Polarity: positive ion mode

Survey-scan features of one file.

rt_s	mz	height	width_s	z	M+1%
11	141.964	5.9e1	12	-	-
12	186.991	4.9e1	13	-	-
15	117.965	2.7e1	6	-	-
16	154.975	3.7e1	13	-	-
21	114.963	3.4e1	14	-	-
24	147.958	2.5e1	13	-	-
27	142.999	3.4e1	32	-	-
29	154.974	3.3e1	10	-	-
29	114.968	3.0e1	17	-	-
36	141.967	6.9e1	13	-	-
39	186.981	8.1e1	27	-	-
45	398.922	1.5e2	5	-	-
45	312.935	1.2e2	5	-	-
45	688.834	9.3e1	5	-	-
46	198.947	8.3e2	5	-	-
46	458.874	7.8e2	5	1	24
46	214.926	7.6e2	5	-	-
46	110.009	7.0e2	5	-	-
46	442.898	5.1e2	5	1	33
46	572.861	4.0e2	5	1	44
46	182.971	3.8e2	5	-	-
46	125.992	3.8e2	6	-	-
46	344.891	3.6e2	5	-	-
46	328.913	3.6e2	5	1	24
46	474.853	3.5e2	5	-	-
46	146.171	3.4e2	5	-	-
46	588.840	3.1e2	5	-	-
46	111.017	2.4e2	5	-	-
46	112.013	2.3e2	5	-	-
46	200.951	2.1e2	5	-	-
46	558.882	1.5e2	4	-	-
46	414.900	1.4e2	5	-	-
46	426.921	1.4e2	4	-	-
46	183.974	1.3e2	5	-	-
46	557.886	1.1e2	5	-	-
46	128.027	1.0e2	6	-	-
46	400.924	9.5e1	5	-	-
46	604.821	9.3e1	5	-	-
46	640.899	8.9e1	4	-	-
46	718.802	8.1e1	4	1	62
46	151.043	7.9e1	5	-	-
46	399.926	7.0e1	4	-	-
46	114.995	6.5e1	4	-	-
46	218.923	5.2e1	6	-	-
46	314.935	4.9e1	4	-	-
46	129.147	4.8e1	6	-	-
46	759.811	4.1e1	4	-	-
46	754.803	3.5e1	4	-	-
47	416.901	6.5e1	5	-	-
47	832.785	5.6e1	5	-	-
47	130.974	3.4e1	8	-	-
52	105.117	1.0e2	3	-	-
53	104.109	5.1e2	6	-	-
53	130.055	3.8e2	4	-	-
54	102.059	7.5e1	4	-	-
55	605.044	4.2e1	4	-	-
55	297.098	2.7e1	7	-	-
56	353.101	1.7e2	3	-	-
56	405.024	3.1e1	6	-	-
58	381.094	1.3e3	4	1	21
58	263.026	7.8e2	7	-	-
58	162.084	1.1e2	3	-	-
58	265.030	8.5e1	8	-	-
58	189.048	7.5e1	5	-	-
58	115.046	6.2e1	4	-	-
58	281.069	2.7e1	19	-	-
59	196.054	5.7e2	4	-	-
59	836.128	3.5e2	3	-	-
59	838.122	1.8e2	4	-	-
59	818.155	1.7e2	3	-	-
59	116.076	1.2e2	5	-	-
59	833.122	9.7e1	3	-	-
59	664.147	9.2e1	3	-	-
59	127.046	5.5e1	6	-	-
59	145.057	5.2e1	6	-	-
59	931.062	4.6e1	7	-	-
59	571.110	4.4e1	5	-	-
59	143.042	3.9e1	4	-	-
60	700.073	1.8e2	8	-	-
60	718.061	9.5e1	8	-	-
60	513.993	9.0e1	5	-	-
60	969.031	6.9e1	4	-	-
60	478.026	6.6e1	8	-	-
60	684.107	6.2e1	7	-	-
60	477.035	4.8e1	6	-	-
60	184.080	2.5e1	8	-	-
61	625.020	3.6e1	10	-	-
62	130.092	2.0e2	12	-	-
62	397.006	1.4e2	14	-	-
62	495.008	3.5e1	7	-	-
62	415.022	3.3e1	10	-	-
64	189.049	3.0e1	22	-	-
65	336.981	4.2e1	5	-	-
65	327.982	2.8e1	11	-	-
66	495.999	7.7e1	6	-	-
66	238.963	2.6e1	11	-	-
67	231.986	1.1e2	17	-	-
67	229.968	3.2e1	8	-	-
67	172.986	2.8e1	10	-	-
68	399.004	6.2e1	12	-	-
